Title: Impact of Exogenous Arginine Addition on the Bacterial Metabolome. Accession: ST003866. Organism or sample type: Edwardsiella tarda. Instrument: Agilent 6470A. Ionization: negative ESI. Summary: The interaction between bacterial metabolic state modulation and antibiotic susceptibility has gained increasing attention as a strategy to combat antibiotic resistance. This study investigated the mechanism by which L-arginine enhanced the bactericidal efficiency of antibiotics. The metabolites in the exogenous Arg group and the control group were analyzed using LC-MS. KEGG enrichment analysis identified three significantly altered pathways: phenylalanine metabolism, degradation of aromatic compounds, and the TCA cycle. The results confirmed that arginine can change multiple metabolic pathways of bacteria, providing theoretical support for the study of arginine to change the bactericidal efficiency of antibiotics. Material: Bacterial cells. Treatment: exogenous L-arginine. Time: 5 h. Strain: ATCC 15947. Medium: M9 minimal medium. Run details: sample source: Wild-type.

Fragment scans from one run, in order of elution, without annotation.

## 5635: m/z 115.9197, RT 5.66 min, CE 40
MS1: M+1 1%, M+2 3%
99.9247 53; 115.9199 100

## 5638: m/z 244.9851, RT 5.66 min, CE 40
68.9944 5; 92.9948 5; 116.9944 6; 118.9928 10; 128.9952 35; 137.0014 9; 140.9947 12; 141.0147 6; 149.0013 9; 156.9896 28; 157.0063 6; 161.0015 9; 161.0215 8; 176.9964 35; 177.0549 8; 178.9918 16; 180.9887 100; 184.9853 18; 185.0025 7; 186.9995 7; 197.0028 12; 204.9912 51; 205.0111 9; 216.9893 29; 220.0626 17; 224.9976 37; 225.0172 7; 244.9853 65

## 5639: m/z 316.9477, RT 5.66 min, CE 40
68.9946 9; 92.9945 11; 112.9845 100; 115.9194 21; 116.9945 23; 128.9948 19; 130.9430 13; 144.9894 13; 149.0015 21; 164.9961 25; 166.9921 14; 169.0076 32; 172.9848 14; 180.9721 11; 185.0023 8; 189.0137 10; 192.9913 30; 194.9868 9; 212.9968 33; 214.9937 16; 219.2417 13; 219.2683 10; 232.9818 19; 233.0042 16; 253.0105 11; 256.9851 11; 284.9735 15; 296.9999 10

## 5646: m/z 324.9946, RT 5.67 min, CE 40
68.9943 21; 78.9577 38; 92.9949 13; 103.9192 13; 104.9947 12; 128.9954 25; 130.9922 12; 144.9899 13; 149.0231 16; 152.9950 100; 154.9917 16; 156.9900 16; 173.0014 19; 176.9962 24; 181.0100 18; 188.9966 18; 190.9923 15; 197.0028 23; 200.9961 15; 216.9908 28; 220.9840 33; 221.0049 13; 240.9914 22; 244.9848 22; 253.0114 17; 256.9828 17; 264.9929 18; 281.0043 16

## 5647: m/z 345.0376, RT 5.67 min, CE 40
116.9948 25; 128.9955 39; 130.0864 71; 135.0444 27; 137.0199 28; 143.1178 25; 152.9961 32; 153.0155 26; 156.9897 33; 166.9935 24; 169.0975 25; 172.9845 25; 173.0014 37; 176.9963 44; 180.9901 35; 181.0090 32; 188.9969 20; 191.0124 25; 192.9914 27; 197.0036 42; 200.9970 58; 201.0161 29; 216.9901 25; 221.0029 45; 221.0242 38; 264.9931 29; 300.1926 100; 301.1951 40

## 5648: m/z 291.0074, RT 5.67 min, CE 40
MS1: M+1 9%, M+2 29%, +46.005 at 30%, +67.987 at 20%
92.9945 9; 111.0045 5; 116.9945 38; 128.9954 7; 130.9925 5; 139.0005 7; 154.9922 8; 156.9911 5; 159.0054 7; 166.9919 67; 178.9923 5; 179.0113 6; 182.9874 5; 183.0053 6; 186.9983 100; 194.9862 8; 202.9924 13; 204.9883 16; 207.0052 42; 210.9814 5; 222.9788 5; 222.9991 8; 223.0208 7; 227.0137 12; 230.9857 12; 250.9969 19; 270.9817 18; 271.0070 9

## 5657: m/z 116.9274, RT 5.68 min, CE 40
99.9246 18; 100.9249 2; 116.9277 100

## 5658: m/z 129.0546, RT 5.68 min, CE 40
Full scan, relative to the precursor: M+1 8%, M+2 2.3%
58.9925 26; 61.9871 22; 66.9564 5; 68.9944 26; 85.0282 10; 98.9380 13; 99.9248 13; 113.9249 100; 129.0546 60

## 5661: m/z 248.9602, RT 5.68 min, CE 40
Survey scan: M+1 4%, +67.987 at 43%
68.9945 4; 101.0195 4; 105.0331 6; 112.9845 100; 116.9946 17; 118.9937 7; 121.0279 8; 132.9891 6; 140.9945 8; 149.0232 16; 152.9951 4; 154.9915 5; 161.0013 7; 164.9961 12; 180.9905 9; 181.0500 18; 182.9863 8; 185.0018 5; 185.0224 5; 188.9959 11; 200.9958 4; 208.9834 6; 209.0060 6; 220.9648 5; 221.0047 5; 228.9887 15; 229.0152 7; 236.9488 6

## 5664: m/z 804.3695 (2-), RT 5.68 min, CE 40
127.0500 10; 128.0342 18; 130.0861 47; 151.0865 9; 166.0978 5; 184.0713 7; 218.9122 6; 238.0827 9; 242.1181 7; 243.1714 8; 255.1087 8; 312.1665 6; 371.2420 5; 373.2112 10; 440.2263 11; 470.2292 59; 471.2315 12; 482.2742 9; 488.2397 14; 610.3320 15; 786.3610 12; 786.8669 8; 795.3633 83; 795.8639 61; 796.3661 20; 804.3682 100; 1102.4874 26; 1103.4890 10

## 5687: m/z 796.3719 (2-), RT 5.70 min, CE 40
127.0499 11; 128.0341 20; 130.0861 43; 151.0863 11; 167.0453 5; 184.0727 6; 238.0830 10; 241.0658 5; 242.1184 8; 243.1708 8; 255.1082 6; 312.1678 6; 371.2400 6; 373.2123 9; 440.2256 11; 470.2292 56; 471.2320 8; 482.2754 9; 488.2404 13; 610.3301 12; 778.3585 8; 778.8577 6; 787.3659 89; 787.8675 48; 788.3671 8; 796.3707 100; 1086.4907 26; 1087.4834 7

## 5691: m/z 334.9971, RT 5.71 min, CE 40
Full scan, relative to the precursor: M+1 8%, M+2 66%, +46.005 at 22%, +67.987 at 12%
92.9946 21; 115.9195 30; 116.9274 44; 116.9946 93; 128.9956 23; 130.9432 28; 132.9895 39; 144.9900 25; 154.9923 29; 164.0706 28; 166.9917 100; 170.9877 26; 182.9869 83; 183.0052 22; 186.1243 32; 186.9981 98; 190.9924 37; 202.9934 34; 204.9893 31; 207.0054 40; 210.9809 58; 211.0014 25; 221.9857 26; 230.9857 69; 232.9838 25; 250.9948 46; 266.9867 21; 271.0029 24

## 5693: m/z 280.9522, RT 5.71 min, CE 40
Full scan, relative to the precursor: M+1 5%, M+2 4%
79.9561 17; 82.9597 1; 87.0074 1; 98.9545 6; 116.9946 2; 128.9947 3; 130.9914 7; 152.9955 2; 156.9895 1; 164.9955 2; 166.9918 1; 168.9887 1; 173.0016 1; 176.9959 4; 177.0157 1; 180.9899 2; 192.9907 1; 194.9869 2; 197.0025 3; 200.9975 1; 217.0088 1; 220.9851 1; 221.0037 1; 232.9829 2; 240.9884 2; 260.9776 2; 261.0027 2; 280.9525 100

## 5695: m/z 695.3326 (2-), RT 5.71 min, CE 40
96.0078 25; 98.0235 21; 127.0502 12; 128.0343 9; 130.0862 46; 151.0863 10; 219.7289 12; 238.0828 10; 242.1173 7; 243.1704 7; 255.1086 7; 373.2116 7; 440.2224 12; 470.2285 58; 471.2305 8; 474.2030 6; 488.2412 10; 610.3309 10; 658.8276 9; 660.8040 9; 676.8395 23; 677.3201 12; 677.8337 14; 686.3264 69; 686.8291 33; 695.3270 100; 884.4138 35; 885.4106 10

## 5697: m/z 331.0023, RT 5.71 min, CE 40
92.9275 18; 116.9947 20; 128.9952 19; 138.9990 16; 140.9947 16; 143.0108 33; 159.0050 22; 163.0158 30; 166.9935 27; 178.9917 44; 179.0113 19; 182.9870 15; 183.0233 15; 187.0005 44; 195.0630 66; 199.0001 18; 202.9926 15; 206.9867 30; 207.0040 33; 219.9312 41; 226.9914 30; 227.0155 32; 246.9980 18; 247.0207 22; 263.0524 33; 267.0276 17; 311.0151 22; 330.9994 100

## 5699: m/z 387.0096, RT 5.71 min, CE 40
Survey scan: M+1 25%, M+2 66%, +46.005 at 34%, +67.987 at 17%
68.9944 28; 78.9575 16; 92.9945 23; 94.9938 28; 116.9948 27; 128.9953 29; 152.9956 18; 166.9918 55; 173.0020 18; 175.0000 18; 178.9924 41; 179.0108 20; 194.9866 37; 195.0055 18; 198.9798 15; 198.9993 27; 214.9935 26; 216.9889 100; 219.1672 34; 223.0007 19; 224.8450 30; 238.9909 19; 242.9861 18; 244.9843 63; 254.9869 22; 264.9915 40; 282.9800 80; 284.9970 56

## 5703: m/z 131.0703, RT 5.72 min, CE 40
85.0647 63; 100.9323 19; 115.9195 100; 116.9195 12; 131.0702 83

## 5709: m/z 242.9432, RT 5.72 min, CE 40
68.9944 6; 92.9948 11; 116.9948 17; 118.9649 19; 128.9954 56; 130.9915 8; 132.9894 7; 146.9601 82; 146.9863 10; 152.9963 14; 154.9920 12; 156.9899 8; 159.0054 9; 166.9922 20; 172.0873 8; 174.9554 100; 175.0008 7; 178.9921 7; 182.9877 13; 183.0050 6; 194.9875 33; 195.0067 6; 202.9939 17; 203.0127 7; 214.9935 7; 220.9217 10; 222.9791 26; 223.0043 15

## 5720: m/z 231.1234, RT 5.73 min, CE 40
91.0541 10; 94.9927 8; 99.0041 8; 99.9247 9; 115.9196 8; 116.9944 44; 119.0490 69; 140.9953 8; 142.9931 8; 144.9890 12; 147.0049 14; 154.9916 11; 161.0025 10; 162.9988 7; 163.0390 100; 166.9921 10; 169.1227 9; 171.0056 11; 182.9869 43; 188.1081 9; 190.9928 27; 191.0130 11; 195.1022 8; 210.9818 55; 211.0003 20; 213.1124 24; 220.0760 12; 231.1233 61

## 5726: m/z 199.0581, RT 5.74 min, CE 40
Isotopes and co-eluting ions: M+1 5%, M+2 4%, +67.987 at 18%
85.0647 20; 104.9945 4; 115.9195 11; 130.9431 4; 131.0704 100; 132.9895 10; 170.9870 4; 178.9923 9

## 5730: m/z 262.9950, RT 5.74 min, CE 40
68.9944 7; 92.9276 8; 99.9244 7; 111.0045 9; 116.9944 10; 127.0751 8; 128.9947 28; 135.0046 7; 138.9988 7; 147.0049 7; 154.9932 7; 156.9899 14; 159.0051 15; 166.9917 20; 174.9998 8; 178.9920 19; 179.0115 16; 194.9871 50; 195.0062 8; 195.0633 100; 202.9932 12; 205.0478 19; 214.9933 16; 220.0833 15; 222.9815 44; 223.0015 14; 242.9858 46; 243.0081 9

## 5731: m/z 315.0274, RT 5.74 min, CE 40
68.9944 23; 116.9948 57; 123.0042 26; 132.9897 29; 140.9950 29; 143.0107 36; 150.9993 30; 163.0169 24; 166.9927 32; 171.0052 100; 178.9922 60; 182.9874 45; 186.9985 37; 190.9927 32; 191.0119 81; 202.9935 24; 206.9871 71; 211.0186 69; 213.0144 30; 220.1120 63; 226.9937 42; 230.9870 34; 231.0262 36; 234.9806 80; 254.9866 80; 266.9867 41; 274.9936 66; 295.0041 68

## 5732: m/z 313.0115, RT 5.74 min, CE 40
116.9942 66; 128.9957 45; 132.9896 28; 140.9949 82; 161.0018 55; 164.9960 57; 168.9899 35; 169.0096 44; 176.9963 30; 178.9924 55; 180.9907 30; 181.0083 32; 182.9868 34; 185.0025 45; 188.9964 100; 189.0165 50; 197.0030 29; 204.9906 30; 206.9862 31; 209.0030 69; 209.0218 30; 216.9895 42; 229.0097 49; 244.9844 58; 252.9929 54; 264.9900 28; 272.9799 53; 292.9856 47

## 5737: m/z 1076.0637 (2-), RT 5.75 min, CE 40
170.0921 4; 180.0767 9; 222.1240 3; 228.1710 3; 240.1348 3; 339.2033 6; 427.2671 2; 452.2874 9; 521.2833 3; 538.2988 14; 539.3005 4; 594.2885 4; 619.2821 2; 636.3115 12; 637.3110 3; 651.3839 19; 652.3865 6; 680.3391 2; 1045.0444 6; 1045.5468 5; 1054.0497 14; 1054.5513 14; 1055.0529 5; 1067.0581 25; 1067.5575 25; 1068.0564 10; 1068.5634 3; 1076.0630 100

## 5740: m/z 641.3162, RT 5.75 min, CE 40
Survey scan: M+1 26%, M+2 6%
82.0290 4; 98.0238 4; 112.0396 3; 127.0507 11; 128.0343 69; 130.0865 13; 138.0553 3; 138.9297 3; 141.1015 3; 169.0970 5; 180.0772 27; 181.0620 4; 185.0560 3; 197.1288 21; 198.0880 25; 241.1195 21; 250.7375 4; 293.1612 3; 501.4380 3; 641.3142 100

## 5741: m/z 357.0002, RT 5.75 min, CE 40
78.9577 5; 130.0864 16; 166.9917 3; 188.9962 5; 199.1800 3; 204.9898 5; 209.0025 4; 212.0458 24; 220.9143 8; 224.8600 3; 232.9837 5; 240.9884 4; 241.0731 5; 255.0524 100; 255.0841 3; 256.0551 4; 293.0056 4; 299.0778 5; 316.9850 3; 357.0021 10

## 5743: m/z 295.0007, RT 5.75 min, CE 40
68.9945 15; 96.9590 11; 116.9944 14; 128.9948 9; 140.9945 24; 147.0443 20; 158.9774 11; 162.9980 16; 165.0549 14; 166.9928 9; 168.9902 10; 171.0051 17; 178.9922 35; 182.9867 9; 186.9994 9; 190.9922 16; 191.0123 14; 206.9868 40; 226.9942 26; 230.9872 17; 234.9808 37; 246.9947 10; 249.0075 38; 254.9867 29; 266.9874 12; 267.0198 11; 274.9913 24; 295.0041 100

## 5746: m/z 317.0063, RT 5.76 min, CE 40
83.0491 34; 92.9946 9; 112.9844 100; 115.9195 9; 116.9946 22; 128.9951 13; 131.0704 14; 140.9954 8; 144.9893 11; 149.0010 13; 164.9958 20; 166.9920 11; 169.0070 21; 172.9844 10; 173.0018 9; 189.0140 9; 189.0757 9; 192.9911 23; 212.9968 27; 214.9926 11; 228.9889 13; 232.9809 14; 233.0070 11; 253.0139 10; 256.9824 12; 284.9736 16; 296.9988 11; 317.0054 32

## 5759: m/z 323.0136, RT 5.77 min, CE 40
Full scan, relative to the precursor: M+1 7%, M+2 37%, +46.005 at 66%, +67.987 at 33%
92.9945 8; 116.9273 100; 128.9955 13; 139.0758 9; 142.9923 6; 166.9923 8; 171.0061 7; 178.9918 70; 180.9900 5; 183.0659 13; 190.9922 10; 192.9888 16; 194.9870 8; 198.9988 56; 206.9868 7; 214.9929 11; 216.9891 12; 219.0053 36; 220.0671 5; 220.0933 11; 234.9800 6; 239.0131 12; 242.9887 12; 254.9885 10; 262.9953 14; 282.9826 13; 302.9897 11; 303.0090 9

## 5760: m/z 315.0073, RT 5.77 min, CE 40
116.9948 16; 123.0044 6; 140.9948 9; 143.0106 9; 150.9994 8; 164.9964 7; 166.9922 9; 171.0054 29; 178.9918 14; 182.9867 9; 186.9991 10; 188.9962 7; 190.9930 10; 191.0122 25; 206.9871 19; 207.0064 6; 211.0190 13; 213.0148 10; 226.9942 10; 228.9890 7; 230.9882 9; 231.0258 9; 234.9810 25; 254.9868 19; 266.9878 9; 274.9931 15; 295.0043 21; 315.0086 100

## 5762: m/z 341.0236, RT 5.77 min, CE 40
128.9954 5; 140.9951 5; 161.0018 3; 169.0082 5; 173.0025 3; 176.9962 3; 178.9936 3; 188.9965 6; 189.0144 4; 192.9898 3; 193.0088 4; 204.9897 5; 205.0476 100; 206.0514 5; 206.9862 4; 209.0024 4; 212.9961 3; 216.9901 12; 236.9950 9; 240.9906 4; 252.9875 4; 257.0072 5; 273.0363 77; 274.0396 3; 283.0839 3; 300.9915 5; 320.9945 5

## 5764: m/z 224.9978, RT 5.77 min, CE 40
68.9945 14; 74.9895 13; 90.9982 7; 92.9945 35; 108.9894 9; 116.9947 8; 128.9946 21; 130.9911 7; 132.9895 6; 135.0054 7; 140.9958 14; 150.9879 8; 154.9915 7; 156.9897 28; 157.0860 51; 161.0019 6; 164.9957 13; 165.0549 19; 176.9959 29; 181.1223 14; 184.9846 18; 185.0026 13; 196.9845 6; 204.9900 96; 205.0100 13; 207.1015 7; 208.9759 100; 219.2670 21

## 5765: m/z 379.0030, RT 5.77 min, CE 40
128.9952 17; 140.9948 19; 146.9604 55; 166.9934 14; 174.9553 100; 176.9963 13; 178.9919 31; 188.9968 17; 190.9923 19; 194.9877 15; 195.0064 15; 206.9866 30; 209.0046 12; 210.9982 23; 215.0131 20; 216.9907 15; 219.2437 16; 224.8405 15; 226.9932 28; 231.0058 16; 234.9807 16; 242.9421 22; 242.9867 15; 254.9882 34; 274.9952 30; 290.9893 14; 358.9874 14; 379.0041 76

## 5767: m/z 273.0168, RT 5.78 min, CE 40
116.9945 3; 128.9945 5; 149.0011 7; 166.9916 4; 169.0073 16; 189.0138 6; 204.9914 4; 205.0479 100; 212.9977 4; 232.9823 8; 252.9913 4

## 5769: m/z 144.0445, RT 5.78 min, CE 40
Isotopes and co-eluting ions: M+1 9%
100.9323 1; 115.9195 3; 116.0492 1; 144.0446 100

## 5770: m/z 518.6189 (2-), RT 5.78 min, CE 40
78.9578 24; 96.9683 7; 107.0350 5; 134.0461 100; 179.0261 7; 180.0340 12; 211.0004 8; 248.0971 36; 346.0553 5; 518.6185 20; 709.1919 6; 903.1882 5

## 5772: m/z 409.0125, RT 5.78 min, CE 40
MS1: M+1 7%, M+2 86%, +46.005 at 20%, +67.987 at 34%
78.9576 16; 92.9948 9; 94.9936 7; 108.9890 7; 112.9837 6; 147.0459 8; 152.9949 14; 158.9874 8; 169.0070 6; 173.0017 18; 176.9961 9; 178.9926 14; 180.9884 10; 190.9928 7; 200.9957 13; 205.0475 100; 216.9901 11; 218.9154 46; 218.9873 10; 221.0029 20; 225.0179 8; 245.0047 11; 264.0081 6; 273.0357 100; 284.9816 9; 341.0245 35; 388.9921 9; 403.3280 8

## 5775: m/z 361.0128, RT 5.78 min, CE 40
68.9946 29; 81.0336 27; 83.0489 100; 92.9953 23; 94.9931 28; 111.0053 22; 115.9196 22; 116.9944 22; 140.9949 24; 152.9949 22; 168.9905 25; 171.0057 23; 173.0018 40; 188.9964 74; 193.0079 52; 197.0032 26; 197.0220 25; 204.9908 34; 206.9864 20; 209.0029 49; 213.0150 39; 216.9913 53; 236.9980 44; 254.9869 22; 257.0056 50; 277.0132 33; 320.9934 31; 340.9909 31

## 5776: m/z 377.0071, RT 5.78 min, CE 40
92.9943 47; 94.9932 49; 130.0860 65; 140.9942 35; 156.9899 40; 161.0009 53; 165.0150 41; 166.9933 37; 169.0265 46; 176.9962 45; 178.9920 62; 181.0067 35; 185.0018 57; 188.9961 100; 202.9917 38; 204.9895 67; 209.0029 89; 212.9967 45; 213.0183 50; 219.2607 49; 228.9887 50; 229.0105 44; 233.0026 79; 276.9926 39; 284.9731 63; 336.9933 38; 358.9963 83; 363.0091 38

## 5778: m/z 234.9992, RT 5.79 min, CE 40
68.9944 12; 80.9639 5; 87.9241 18; 92.9948 10; 102.9474 15; 103.9189 40; 116.9945 22; 128.9946 40; 131.0100 5; 136.9844 7; 146.9378 14; 147.0051 6; 149.0007 5; 151.0169 8; 159.0443 28; 166.9918 66; 170.9864 7; 174.9995 7; 178.9916 6; 186.9993 14; 190.9282 5; 194.9872 84; 195.0064 14; 206.9879 16; 214.9930 100; 215.0131 12; 221.9001 6; 235.0020 59

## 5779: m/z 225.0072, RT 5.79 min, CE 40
68.9944 6; 74.9895 9; 92.9945 14; 108.9897 3; 116.9949 4; 118.9929 3; 128.9945 9; 130.9915 4; 132.9899 3; 140.9955 5; 150.9878 5; 154.9921 4; 156.9898 13; 157.0859 12; 161.0016 3; 164.9962 6; 165.0555 3; 176.9958 14; 181.1228 5; 184.9851 7; 185.0025 5; 197.0029 4; 204.9893 63; 208.9757 83; 208.9988 3; 209.9758 5; 225.0086 100

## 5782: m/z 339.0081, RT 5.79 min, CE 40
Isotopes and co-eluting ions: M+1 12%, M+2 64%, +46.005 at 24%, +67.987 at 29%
87.9241 24; 92.9949 35; 102.9475 29; 116.9950 39; 120.9898 26; 128.9953 46; 130.8880 30; 140.9957 28; 146.9374 26; 164.9962 29; 166.9921 56; 171.1020 26; 174.8782 31; 186.9989 43; 194.9876 60; 202.9929 33; 204.9892 29; 214.9936 70; 218.8673 52; 232.9843 33; 235.0004 33; 236.8784 23; 250.9936 23; 275.0127 29; 278.9892 38; 298.9970 30; 320.9982 32; 339.0077 100

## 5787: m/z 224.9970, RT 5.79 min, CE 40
68.9944 7; 74.9895 11; 92.9945 17; 108.9892 4; 116.9943 3; 118.9922 3; 128.9947 10; 130.9912 6; 132.9895 4; 135.0051 3; 140.9954 7; 150.9878 5; 154.9917 5; 156.9897 14; 157.0097 3; 157.0860 13; 161.0016 4; 164.9966 6; 165.0546 4; 176.9957 15; 181.1222 7; 184.9846 9; 185.0025 6; 196.9837 5; 204.9892 93; 208.9757 100; 209.9756 5

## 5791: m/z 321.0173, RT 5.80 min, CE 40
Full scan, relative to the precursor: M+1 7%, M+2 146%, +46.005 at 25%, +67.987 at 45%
92.9947 59; 102.9986 26; 116.9273 100; 116.9943 32; 123.0050 28; 128.9949 77; 140.9953 36; 143.0111 37; 149.0014 26; 156.9900 28; 166.9918 38; 169.0069 41; 170.9864 29; 176.9964 54; 186.9985 25; 192.9896 29; 194.9871 36; 197.0028 82; 212.9962 30; 214.9927 25; 216.9888 61; 217.0096 44; 219.2456 70; 232.9821 41; 236.9955 36; 252.9878 45; 257.0224 39; 300.9847 43

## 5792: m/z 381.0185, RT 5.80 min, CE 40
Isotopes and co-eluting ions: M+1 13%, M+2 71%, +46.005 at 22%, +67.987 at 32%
116.9945 19; 128.9953 21; 140.9950 28; 152.9951 48; 161.0021 23; 168.9904 28; 173.0005 94; 178.9912 31; 186.9993 19; 188.9961 56; 190.9928 27; 193.0079 100; 209.0020 30; 213.0145 61; 216.9895 70; 221.8732 21; 221.8987 19; 228.9886 27; 229.0091 23; 236.9972 76; 238.9935 21; 256.9832 45; 257.0049 44; 277.0137 25; 280.9852 19; 313.1886 23; 340.9878 20; 361.0135 23

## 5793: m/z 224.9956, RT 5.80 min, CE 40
68.9944 7; 74.9896 10; 92.9945 12; 116.9945 4; 128.9943 9; 130.9913 5; 140.9950 5; 150.9876 7; 154.9917 4; 156.9895 12; 157.0865 9; 161.0014 4; 164.9960 6; 176.9960 14; 181.1224 4; 184.9845 9; 185.0024 6; 204.9892 94; 208.9756 100; 209.9757 5

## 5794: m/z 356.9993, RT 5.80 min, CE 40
92.9945 7; 112.9843 5; 116.9950 9; 128.9955 5; 130.0866 11; 166.9921 7; 186.9984 7; 188.9972 7; 200.9972 7; 202.9931 5; 204.9894 11; 209.0036 7; 212.0458 22; 217.8018 34; 224.8604 7; 228.9899 5; 232.9819 16; 240.9894 8; 241.0727 5; 252.9900 8; 255.0522 100; 268.9838 9; 272.9989 8; 293.0052 5; 296.9793 6; 316.9867 7; 338.9896 7; 357.0013 29

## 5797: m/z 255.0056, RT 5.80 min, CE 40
87.0077 21; 92.9946 27; 104.9944 25; 111.0043 20; 116.9942 21; 128.9944 34; 131.0101 19; 140.9941 16; 142.9916 36; 151.0164 44; 166.9913 54; 167.0101 11; 170.9866 68; 171.0226 12; 174.9995 12; 178.9910 24; 186.9996 20; 187.0370 9; 190.9915 27; 194.9861 77; 195.0061 20; 206.9861 28; 212.0462 65; 214.9926 100; 215.0129 16; 234.9798 14; 235.0013 49; 235.0220 9

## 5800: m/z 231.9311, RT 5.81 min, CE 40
99.9244 40; 100.9327 5; 115.9195 25; 116.9275 14; 116.9947 23; 119.0493 8; 120.0444 8; 143.9515 6; 144.9228 10; 146.0603 8; 147.0447 14; 164.9967 8; 165.0546 31; 166.9920 10; 171.1022 15; 172.9847 5; 175.9412 6; 181.8966 5; 183.9899 8; 187.9405 34; 188.1075 100; 192.9910 10; 193.0099 5; 204.9894 10; 211.9836 8; 212.9974 12; 221.8194 8; 221.8441 7

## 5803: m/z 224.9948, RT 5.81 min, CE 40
68.9945 6; 74.9895 9; 92.9944 13; 116.9942 3; 128.9948 9; 150.9877 6; 154.9919 7; 156.9899 12; 157.0859 6; 164.9958 5; 176.9959 12; 181.1225 3; 184.9845 8; 185.0024 5; 204.9892 100; 208.9756 93; 209.9755 4

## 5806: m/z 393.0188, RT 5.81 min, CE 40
78.9585 14; 92.9947 16; 96.9589 32; 116.9950 15; 140.9960 13; 152.9950 19; 173.0015 18; 178.9919 14; 180.9897 24; 185.0017 30; 190.8728 14; 190.9922 12; 197.0043 13; 197.1183 18; 198.9993 14; 200.9973 34; 205.0084 42; 219.0791 100; 221.0042 30; 225.0161 20; 228.9913 43; 238.9915 17; 240.9898 29; 248.9984 40; 269.0065 21; 309.0175 21; 373.0151 16
